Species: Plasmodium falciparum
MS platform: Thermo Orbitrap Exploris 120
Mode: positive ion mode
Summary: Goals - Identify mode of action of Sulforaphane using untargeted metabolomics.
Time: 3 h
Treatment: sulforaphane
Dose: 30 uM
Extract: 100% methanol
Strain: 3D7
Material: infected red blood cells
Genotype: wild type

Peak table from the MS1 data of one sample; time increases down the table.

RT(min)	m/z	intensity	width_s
7.96	138.049	2.0e6	12
7.96	476.329	6.4e5	36
7.96	340.245	5.2e5	14
7.96	581.341	4.2e5	15
7.96	213.087	4.2e5	25
7.96	679.353	3.5e5	14
7.96	716.523	3.3e5	6
7.96	137.042	2.9e5	5
7.96	383.138	2.3e5	5
7.98	227.168	3.6e5	14
7.98	174.128	2.3e5	24
7.99	684.582	6.1e5	10
7.99	684.683	4.9e5	25
7.99	234.145	3.2e5	10
7.99	182.104	3.2e5	13
8.01	375.145	1.1e6	13
8.01	138.043	5.0e5	14
8.01	213.094	4.1e5	6
8.01	273.084	3.4e5	7
8.01	80.037	3.0e5	28
8.01	727.288	2.8e5	15
8.01	477.162	2.3e5	6
8.02	441.254	1.1e6	16
8.02	678.349	9.7e5	15
8.02	760.313	8.1e5	7
8.02	453.364	5.9e5	5
8.02	926.391	5.6e5	23
8.02	276.728	5.5e5	5
8.02	820.848	5.1e5	15
8.02	765.383	3.7e5	17
8.02	286.160	2.9e5	30
8.04	499.187	2.2e6	42
8.04	515.161	7.8e5	35
8.04	976.387	7.4e5	23
8.04	924.149	6.8e5	22
8.04	760.201	6.4e5	3
8.04	760.758	5.8e5	28
8.04	243.170	3.0e5	6
8.04	239.056	2.6e5	5
8.05	698.255	4.3e5	13
8.05	885.409	3.8e5	10
8.05	432.183	3.6e5	42
8.07	239.130	7.4e5	11
8.07	278.613	4.0e5	17
8.07	212.102	3.7e5	7
8.07	112.050	3.5e5	13
8.07	215.094	2.7e5	32
8.07	168.077	2.4e5	7
8.08	132.102	1.8e6	4
8.08	328.190	1.1e6	46
8.08	556.219	7.6e5	11
8.08	88.076	6.6e5	5
8.08	466.197	5.3e5	9
8.08	370.110	5.2e5	15
8.08	538.119	4.0e5	29
8.08	435.332	3.9e5	8
8.08	573.808	3.7e5	20
8.08	818.367	3.5e5	18
8.08	491.300	3.1e5	10
8.08	100.076	2.9e5	11
8.10	753.260	6.5e5	14
8.10	145.134	5.6e5	23
8.10	964.893	5.4e5	10
8.10	845.341	5.1e5	14
8.10	179.035	3.1e5	33
8.10	455.226	3.1e5	6
8.10	239.170	2.9e5	5
8.11	821.349	4.7e5	15
8.13	144.102	9.8e5	11
8.14	130.050	7.3e5	14
8.14	453.193	4.3e5	10
8.14	690.289	3.6e5	40
8.16	939.896	7.3e5	9
8.16	955.902	6.2e5	23
8.16	760.869	5.1e5	10
8.16	573.306	4.7e5	18
8.16	625.236	4.6e5	11
8.16	412.797	3.4e5	7
8.17	760.424	1.2e6	7
8.17	760.646	9.5e5	10
8.17	684.783	7.0e5	17
8.17	243.106	6.4e5	23
8.17	759.222	3.3e5	6
8.17	734.279	3.2e5	8
8.19	471.354	2.0e6	58
8.19	239.147	8.4e5	8
8.19	239.139	8.2e5	8
8.19	240.117	8.0e5	15
8.19	477.241	8.0e5	15
8.19	88.076	7.6e5	6
8.19	239.070	7.2e5	10
8.19	337.679	6.4e5	9
8.19	285.119	5.1e5	19
8.19	116.071	2.5e5	7
8.19	176.128	2.2e5	7
8.20	239.123	2.2e6	21
8.20	845.843	4.5e5	9
8.20	442.222	4.5e5	7
8.22	239.088	2.1e6	8
8.22	760.536	9.3e5	14
8.22	781.352	7.1e5	12
8.22	477.254	4.2e5	14
8.22	957.401	4.0e5	21
8.23	846.398	1.8e6	13
8.23	239.082	1.6e6	15
8.23	1034.102	8.2e5	22
8.23	79.590	6.9e5	15
8.23	584.439	6.9e5	14
8.23	105.934	6.6e5	21
8.23	684.683	4.8e5	9
8.23	393.311	4.1e5	35
8.23	129.102	3.7e5	49
8.23	836.851	3.6e5	13
8.23	848.397	2.9e5	14
8.23	349.275	2.7e5	8
8.25	465.274	1.7e6	25
8.25	684.482	9.5e5	5
8.25	940.897	5.5e5	20
8.25	152.038	4.3e5	25
8.26	760.312	6.6e5	13
8.26	899.900	6.2e5	7
8.26	964.393	6.1e5	15
8.26	698.257	4.8e5	8
8.26	419.214	4.5e5	14
8.26	99.092	3.7e5	25
8.28	203.086	1.4e6	26
8.28	481.196	8.9e5	19
8.28	453.362	7.6e5	49
8.28	1032.768	7.3e5	8
8.28	684.582	6.2e5	4
8.28	782.352	5.6e5	6
8.28	272.106	5.5e5	24
8.28	342.054	3.7e5	20
8.28	192.056	2.5e5	10
8.30	780.851	1.2e6	8
8.30	237.090	8.8e5	11
8.30	847.401	7.1e5	14
8.30	715.805	5.6e5	18
8.30	221.096	4.8e5	20
8.30	81.977	4.1e5	20
8.30	119.302	3.2e5	26
8.30	1026.715	3.2e5	11
8.31	477.234	1.5e6	25
8.31	241.094	6.3e5	8
8.31	285.167	5.7e5	42
8.31	965.894	4.9e5	13
8.31	309.130	3.2e5	11
8.33	422.178	4.1e5	5
8.34	239.054	6.1e5	9
8.34	239.155	5.5e5	8
8.36	88.076	8.5e5	12
8.36	187.108	6.2e5	13
8.36	174.128	3.2e5	6
8.36	238.914	2.9e5	9
8.37	689.296	6.7e5	34
8.37	76.076	5.9e5	10
8.37	472.358	5.4e5	31
8.37	99.090	3.4e5	20
8.39	239.127	1.2e6	9
8.39	977.384	6.8e5	9
8.39	79.590	5.8e5	7
8.39	297.159	4.7e5	8
8.39	213.094	4.6e5	28
8.39	221.096	4.3e5	8
8.39	734.278	4.2e5	10
8.40	102.128	9.3e5	78
8.40	242.099	6.1e5	22
8.40	820.848	5.8e5	11
8.40	265.067	5.7e5	16
8.40	515.225	4.7e5	12
8.40	453.193	4.4e5	14
8.40	690.289	3.6e5	13
8.40	846.343	2.9e5	5
8.42	279.621	5.7e5	15
8.42	558.234	4.7e5	9
8.42	239.047	4.6e5	10
8.42	454.848	4.4e5	4
8.42	964.893	4.4e5	10
8.42	432.183	3.7e5	16
8.42	737.342	3.4e5	8
8.42	369.217	2.7e5	6
8.42	472.376	2.6e5	9
8.43	239.090	1.6e6	8
8.43	480.213	1.1e6	20
8.43	760.646	8.1e5	7
8.43	684.882	6.4e5	7
8.43	760.361	5.5e5	32
8.43	400.175	5.4e5	13
8.43	821.846	5.2e5	11
8.43	292.133	5.2e5	17
8.43	350.186	4.5e5	17
8.43	698.526	4.3e5	18
8.43	744.554	4.1e5	52
8.43	818.367	3.6e5	13
8.43	885.409	3.1e5	6
8.45	499.244	1.5e6	15
8.45	855.727	4.9e5	12
8.45	147.113	3.6e5	8
8.45	477.253	3.0e5	7
8.46	248.149	1.5e6	11
